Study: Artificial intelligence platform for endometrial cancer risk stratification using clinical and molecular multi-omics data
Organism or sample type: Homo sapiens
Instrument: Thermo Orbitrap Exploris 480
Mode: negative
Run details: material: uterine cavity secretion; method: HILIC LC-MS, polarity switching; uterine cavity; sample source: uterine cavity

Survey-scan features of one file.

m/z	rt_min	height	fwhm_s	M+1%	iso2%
93.841	2.57	2.6e5	9	-	-
894.573	2.57	2.4e5	8	-	-
126.987	2.58	7.7e5	25	-	-
865.533	2.58	3.0e5	7	-	-
427.262	2.58	2.8e5	16	-	-
356.983	2.58	2.6e5	7	-	-
354.986	2.58	2.4e5	7	-	-
749.531	2.60	2.2e6	12	-	-
774.544	2.60	1.8e6	12	51	-
824.537	2.60	9.0e5	10	54	-
852.568	2.60	6.3e5	11	60	-
892.559	2.60	2.9e5	12	-	-
93.616	2.60	2.5e5	9	-	-
944.511	2.60	2.5e5	9	-	-
1052.014	2.61	3.0e5	5	-	-
778.576	2.62	2.1e6	11	53	-
866.547	2.62	1.6e6	9	57	-
776.561	2.62	1.4e6	12	52	-
374.058	2.62	6.1e5	17	-	-
873.585	2.62	3.4e5	7	-	-
123.949	2.62	2.8e5	15	-	-
920.491	2.62	2.7e5	5	-	-
93.953	2.62	2.6e5	4	-	-
945.508	2.62	2.5e5	9	-	-
828.568	2.63	3.4e6	9	47	35
228.161	2.63	1.8e6	31	-	-
595.406	2.63	1.0e6	6	36	-
902.515	2.63	6.5e5	7	41	-
864.531	2.63	6.4e5	9	-	-
185.022	2.63	5.5e5	9	-	-
900.498	2.63	4.7e5	9	47	-
736.528	2.63	3.8e5	7	-	-
523.437	2.63	3.5e5	24	-	-
798.523	2.63	3.2e5	7	-	-
243.028	2.63	3.1e5	15	-	-
351.254	2.63	2.4e5	22	-	-
918.492	2.64	4.2e5	11	-	-
169.834	2.64	2.8e5	11	-	-
826.553	2.65	1.6e6	13	48	-
898.490	2.65	4.8e5	9	-	-
93.617	2.65	4.2e5	6	-	-
93.953	2.65	2.9e5	4	-	-
80.280	2.65	2.8e5	8	-	-
111.020	2.66	3.4e6	2	-	-
93.841	2.66	5.8e5	8	-	-
780.590	2.66	5.7e5	11	-	-
93.505	2.66	3.6e5	9	-	-
161.036	2.66	3.3e5	11	-	-
289.011	2.66	2.9e5	4	-	-
905.520	2.66	2.8e5	5	-	-
780.471	2.66	2.6e5	9	-	-
856.592	2.66	2.5e5	9	-	-
788.525	2.67	1.7e6	9	57	-
303.233	2.67	1.5e6	11	-	-
507.352	2.67	9.3e5	10	-	-
93.393	2.67	6.4e5	9	-	-
892.466	2.67	5.8e5	12	-	-
720.497	2.67	5.2e5	9	42	-
330.237	2.67	3.9e5	15	-	-
786.508	2.67	3.9e5	8	-	-
445.296	2.67	2.8e5	14	-	-
802.546	2.68	2.9e6	11	44	46
752.559	2.68	2.8e6	9	-	-
874.490	2.68	1.4e6	9	39	-
85.283	2.68	6.8e5	7	-	-
87.839	2.68	4.7e5	8	-	-
877.495	2.68	4.4e5	7	-	-
509.288	2.68	3.9e5	7	-	-
333.001	2.68	3.8e5	7	-	-
132.868	2.68	2.6e5	16	-	-
85.172	2.70	1.4e6	9	-	-
890.463	2.70	6.3e5	9	-	-
904.517	2.70	4.7e5	11	-	-
327.233	2.70	4.2e5	8	-	-
480.309	2.70	4.0e5	11	-	-
224.068	2.70	2.5e5	11	-	-
90.727	2.71	1.8e6	8	-	-
90.949	2.71	5.1e5	7	-	-
302.035	2.71	3.6e5	5	-	-
305.248	2.71	3.3e5	8	-	-
91.173	2.71	2.7e5	8	-	-
814.514	2.72	2.9e6	7	46	-
82.030	2.72	2.8e6	4	-	-
753.562	2.72	1.3e6	7	45	-
876.491	2.72	8.9e5	11	-	-
90.838	2.72	8.7e5	9	-	-
106.981	2.72	3.6e5	14	-	-
279.019	2.73	3.7e6	10	-	-
762.507	2.73	2.8e6	10	64	-
197.808	2.73	1.9e6	7	-	-
243.046	2.73	1.4e6	10	-	-
281.016	2.73	1.2e6	5	-	-
726.543	2.73	6.7e5	9	-	-
108.046	2.73	5.1e5	11	-	-
243.041	2.73	4.7e5	7	-	-
283.041	2.74	2.3e6	11	-	-
243.049	2.74	1.5e6	9	-	-
122.025	2.74	1.5e6	9	-	-
281.057	2.74	7.9e5	5	-	-
90.951	2.74	7.1e5	8	-	-
85.396	2.74	6.1e5	7	-	-
806.546	2.74	4.7e5	6	-	-
91.175	2.74	4.4e5	5	-	-
880.515	2.74	4.0e5	7	-	-
91.060	2.74	3.3e5	7	-	-
245.093	2.74	3.2e5	5	-	-
243.078	2.75	1.4e6	11	-	-
243.083	2.75	6.0e5	8	-	-
124.040	2.75	5.3e5	9	-	-
91.062	2.75	4.3e5	6	-	-
85.507	2.75	3.1e5	7	-	-
196.048	2.75	2.9e5	6	-	-
182.046	2.76	6.7e5	11	-	-
85.620	2.76	2.7e5	3	-	-
772.579	2.77	1.3e6	10	31	-
244.059	2.77	1.3e6	9	-	-
878.506	2.77	5.0e5	9	-	-
82.729	2.77	4.6e5	8	-	-
778.550	2.77	4.4e5	7	-	-
808.549	2.77	4.3e5	5	-	-
736.491	2.77	3.2e5	7	-	-
790.511	2.78	2.3e6	5	51	-
281.249	2.78	9.8e5	8	-	-
715.511	2.78	6.4e5	11	-	-
728.559	2.78	6.2e5	10	-	-
695.998	2.78	5.2e5	13	-	-
743.586	2.78	4.6e5	9	-	-
164.035	2.78	3.9e5	17	-	-
82.030	2.79	3.3e6	6	-	-
738.508	2.79	2.8e6	10	47	-
152.035	2.79	2.7e6	11	9	-
140.035	2.79	2.2e6	11	-	-
153.031	2.79	8.9e5	9	-	-
88.171	2.79	7.6e5	8	-	-
94.030	2.79	5.8e5	8	-	-
88.282	2.79	5.0e5	5	-	-
816.571	2.79	4.4e5	4	-	-
81.022	2.79	3.7e5	11	-	-
70.260	2.79	3.3e5	9	-	-
117.929	2.79	3.0e5	7	-	-
716.523	2.80	3.7e6	6	55	-
88.060	2.80	1.9e6	7	-	-
82.505	2.80	1.4e6	7	-	-
850.488	2.80	1.1e6	6	56	94
866.463	2.80	7.8e5	7	-	-
868.464	2.80	6.9e5	6	-	-
155.058	2.80	6.5e5	14	-	-
82.617	2.80	5.9e5	8	-	-
88.284	2.80	5.6e5	6	-	-
770.525	2.80	5.0e5	6	-	-
854.497	2.80	4.8e5	7	-	-
730.537	2.80	4.6e5	6	-	-
838.506	2.80	3.2e5	10	-	-
639.432	2.82	5.4e5	5	-	-
592.466	2.82	5.2e5	13	-	-
778.514	2.82	5.1e5	3	-	-
824.516	2.82	3.4e5	3	-	-
103.040	2.82	2.6e5	6	-	-
980.014	2.83	4.4e5	8	-	-
766.509	2.84	2.2e6	3	64	61
764.497	2.84	8.5e5	4	-	-
88.284	2.84	3.0e5	3	-	-
714.507	2.85	1.5e6	7	-	-
769.520	2.85	5.1e5	8	-	-
690.507	2.85	3.6e5	7	71	-
515.994	2.85	3.2e5	5	-	-
427.654	2.86	2.7e5	5	-	-
783.006	2.87	3.1e5	4	-	-
942.515	2.87	2.6e5	4	-	-
100.004	2.88	4.0e5	12	-	-
981.344	2.88	3.3e5	4	-	-
551.379	2.89	9.3e5	9	37	-
839.004	2.89	4.0e5	8	-	-
737.534	2.89	3.8e5	9	-	-
457.353	2.89	2.8e5	5	-	-
117.056	2.90	2.4e6	9	-	-
500.322	2.90	4.9e5	4	-	-
822.505	2.90	4.6e5	5	-	-
464.986	2.90	3.9e5	7	-	-
70.946	2.91	2.7e6	17	-	-
197.973	2.91	8.5e5	13	-	-
945.012	2.91	5.8e5	7	-	-
693.336	2.91	5.1e5	7	-	-
557.287	2.91	4.8e5	4	-	-
281.055	2.93	3.6e6	8	11	38
281.044	2.93	2.3e6	9	-	-
555.273	2.93	2.2e6	5	35	-
211.109	2.93	1.4e6	5	-	-
286.925	2.93	7.6e5	7	-	-
231.028	2.93	6.2e5	7	-	-
243.028	2.93	5.6e5	7	-	-
492.378	2.93	4.5e5	7	-	-
315.254	2.93	4.4e5	3	-	-
772.513	2.93	3.6e5	5	-	-
200.014	2.93	3.6e5	4	-	-
231.009	2.93	3.3e5	5	-	-
388.065	2.93	3.2e5	4	-	-
144.970	2.94	1.1e6	16	-	-
399.327	2.94	1.0e6	9	-	-
531.273	2.94	8.8e5	5	-	-
250.948	2.94	8.8e5	9	-	-
355.260	2.94	6.5e5	3	-	-
493.389	2.94	6.2e5	5	-	-
533.288	2.94	6.0e5	4	-	-
229.065	2.94	5.4e5	5	-	-
477.262	2.94	4.9e5	5	-	-
518.393	2.94	4.4e5	11	-	-
114.020	2.94	4.2e5	6	-	-
220.147	2.94	3.9e5	5	-	-
623.437	2.94	3.3e5	4	-	-
329.233	2.95	3.3e6	10	-	-
509.289	2.95	3.1e6	5	-	-
465.359	2.95	2.3e6	5	37	-
72.943	2.95	2.0e6	17	-	-
483.369	2.95	1.2e6	11	-	-
152.884	2.95	9.9e5	8	-	-
450.207	2.95	8.3e5	4	-	-
153.001	2.95	6.7e5	6	-	-
148.028	2.95	6.4e5	9	-	-
357.222	2.95	6.3e5	4	-	-
355.984	2.95	6.2e5	9	-	-
832.524	2.95	5.7e5	9	61	-
455.338	2.95	5.5e5	3	-	-
695.333	2.95	4.8e5	14	-	-
499.656	2.95	4.8e5	7	-	-
116.051	2.95	4.6e5	3	-	-
179.108	2.95	4.4e5	4	-	-
75.516	2.95	4.4e5	3	-	-
96.960	2.95	4.0e5	9	-	-
125.946	2.95	3.7e5	9	-	-
145.014	2.95	3.7e5	9	-	-
449.327	2.95	3.7e5	5	-	-
860.553	2.95	3.3e5	8	-	-
238.072	2.96	2.7e6	9	-	-
96.922	2.96	2.5e6	14	-	-
87.973	2.96	1.6e6	16	-	-
179.997	2.96	1.4e6	24	-	-
369.155	2.96	1.4e6	6	-	-
481.354	2.96	1.3e6	20	-	-
209.057	2.96	1.2e6	8	-	-
214.020	2.96	1.1e6	17	-	-
509.385	2.96	1.1e6	9	-	-
533.385	2.96	1.1e6	9	-	-
567.463	2.96	9.3e5	7	-	-
461.327	2.96	8.9e5	9	-	-
683.458	2.96	8.7e5	4	-	-
288.922	2.96	8.6e5	4	-	-
252.945	2.96	8.5e5	4	-	-
441.359	2.96	7.9e5	5	-	-
223.049	2.96	7.2e5	25	-	-
124.972	2.96	6.9e5	6	-	-
150.887	2.96	6.8e5	7	-	-
112.896	2.96	6.0e5	20	-	-
357.109	2.96	5.8e5	4	-	-
840.002	2.96	4.8e5	8	-	-
84.009	2.96	3.5e5	11	-	-
507.273	2.97	3.5e6	5	25	-
79.957	2.97	3.2e6	6	-	-
110.899	2.97	2.5e6	21	-	-
304.040	2.97	2.0e6	8	-	-
214.145	2.97	1.7e6	10	-	-
439.343	2.97	1.4e6	6	-	-
193.979	2.97	1.3e6	17	-	-
192.990	2.97	1.3e6	7	-	-
221.155	2.97	1.2e6	11	-	-
267.073	2.97	1.1e6	11	-	-
540.435	2.97	1.1e6	8	-	-
685.528	2.97	1.0e6	19	-	-
242.176	2.97	9.7e5	9	-	-
272.187	2.97	9.4e5	4	-	-
177.041	2.97	8.5e5	36	-	-
876.549	2.97	8.5e5	4	-	-
357.185	2.97	8.1e5	8	-	-
437.327	2.97	7.9e5	9	-	-
296.104	2.97	7.9e5	5	-	-
946.010	2.97	7.1e5	4	69	-
161.036	2.97	6.8e5	4	-	-
511.400	2.97	6.3e5	8	-	-
351.254	2.97	6.1e5	11	-	-
505.353	2.97	5.8e5	13	-	-
667.464	2.97	5.3e5	4	-	-
363.158	2.97	5.0e5	7	-	-
343.044	2.97	4.9e5	10	-	-
78.919	2.97	4.8e5	8	-	-
379.285	2.97	3.6e5	5	-	-
595.406	2.98	2.7e6	5	38	-
535.400	2.98	1.7e6	16	40	-
75.517	2.98	1.6e6	5	-	-
483.273	2.98	1.5e6	4	-	-
435.312	2.98	1.1e6	8	-	-
339.254	2.98	9.8e5	11	-	-
365.270	2.98	9.3e5	11	-	-
119.035	2.98	9.0e5	15	-	-
161.009	2.98	9.0e5	11	-	-
687.543	2.98	7.9e5	13	-	-
164.072	2.98	7.8e5	3	-	-
337.122	2.98	7.8e5	4	-	-
482.357	2.98	7.6e5	5	-	-
551.396	2.98	7.0e5	5	-	-
834.538	2.98	6.3e5	6	-	-
531.369	2.98	5.9e5	4	-	-
134.898	2.98	5.5e5	5	-	-
282.030	2.98	5.3e5	4	-	-
76.016	2.98	5.3e5	7	-	-
190.036	2.98	4.6e5	9	-	-
315.174	2.98	4.5e5	6	-	-
315.041	2.98	4.3e5	9	-	-
125.036	2.98	3.9e5	7	-	-
106.981	2.99	2.7e6	5	-	-
288.778	2.99	2.4e6	39	-	-
195.976	2.99	1.8e6	16	-	-
89.970	2.99	1.4e6	17	-	-
838.007	2.99	1.2e6	9	-	-
231.114	2.99	1.1e6	6	-	-
356.982	2.99	6.3e5	14	-	-
457.353	2.99	6.1e5	5	-	-
301.119	2.99	5.8e5	3	-	-
328.484	2.99	4.8e5	11	-	-
105.019	2.99	4.5e5	27	-	-
142.973	3.00	2.4e6	17	-	-
140.976	3.00	2.3e6	17	-	-
75.009	3.00	1.7e6	60	-	-
945.512	3.00	1.1e6	9	-	-
116.035	3.00	1.1e6	11	-	-
694.667	3.00	8.8e5	7	-	-
944.013	3.00	7.7e5	10	-	-
123.949	3.00	6.8e5	7	-	-
255.114	3.00	6.2e5	7	-	-
335.223	3.00	5.3e5	6	-	-
349.238	3.00	3.9e5	8	-	-
304.045	3.01	2.4e6	8	-	-
302.037	3.01	2.2e6	9	-	-
282.088	3.01	1.7e6	6	-	-
445.296	3.01	1.3e6	7	-	-
332.133	3.01	1.2e6	7	-	-
195.811	3.01	1.1e6	25	-	-
199.805	3.01	7.9e5	13	-	-
142.051	3.01	7.8e5	5	-	-
173.035	3.01	7.5e5	12	-	-
319.264	3.01	7.5e5	7	-	-
134.044	3.01	7.5e5	10	-	-
389.137	3.01	7.4e5	5	-	-
132.868	3.01	5.2e5	18	-	-
377.269	3.01	4.9e5	13	-	-
333.207	3.03	1.7e6	6	-	-
75.517	3.03	1.5e6	4	-	-
287.140	3.03	7.5e5	5	-	-
115.015	3.03	7.3e5	6	-	-
100.040	3.03	7.2e5	7	-	-
507.369	3.03	7.1e5	14	-	-
314.103	3.03	4.9e5	15	-	-
228.009	3.04	2.8e6	13	-	-
283.203	3.04	1.6e6	5	-	-
850.535	3.04	1.4e6	9	50	60
205.029	3.04	1.4e6	29	-	-
248.093	3.04	1.1e6	6	-	-
239.213	3.04	9.7e5	3	-	-
462.990	3.04	7.9e5	5	-	-
341.114	3.04	7.1e5	5	-	-
158.939	3.04	6.2e5	15	-	-
848.523	3.04	4.7e5	5	-	-
298.070	3.04	3.7e5	13	-	-
309.171	3.05	3.4e6	11	21	-
313.239	3.05	2.8e6	5	-	-
639.432	3.05	2.2e6	4	32	-
313.119	3.05	1.9e6	7	-	-
204.012	3.05	1.8e6	5	-	-
539.432	3.05	1.8e6	14	-	-
293.176	3.05	1.5e6	13	-	-
144.030	3.05	1.3e6	7	-	-
161.072	3.05	1.0e6	5	-	-
354.237	3.05	9.4e5	6	-	-
800.544	3.05	9.0e5	7	-	-
308.187	3.05	8.8e5	12	-	-
479.338	3.05	7.9e5	11	-	-
239.050	3.05	6.2e5	6	-	-
146.025	3.05	5.7e5	49	-	-
180.991	3.05	5.6e5	11	-	-
100.004	3.05	5.5e5	33	-	-
112.040	3.05	5.0e5	9	-	-
211.001	3.05	4.7e5	10	-	-
407.280	3.05	3.3e5	8	-	-
148.077	3.06	2.5e6	4	-	-
248.002	3.06	2.3e6	4	-	-
94.981	3.06	2.2e6	34	-	-
198.018	3.06	2.0e6	5	-	-
219.078	3.06	1.5e6	5	-	-
129.056	3.06	1.3e6	21	-	-
197.093	3.06	1.3e6	6	-	-
199.001	3.06	1.3e6	13	-	-
229.029	3.06	1.2e6	4	-	-
321.095	3.06	1.2e6	5	-	-
223.039	3.06	1.1e6	9	-	-
369.228	3.06	1.1e6	10	-	-
88.040	3.06	1.1e6	7	-	-
227.044	3.06	9.7e5	30	-	-
258.171	3.06	9.2e5	6	-	-
150.056	3.06	8.0e5	6	-	-
197.045	3.06	7.9e5	3	-	-
188.057	3.06	7.9e5	5	-	-
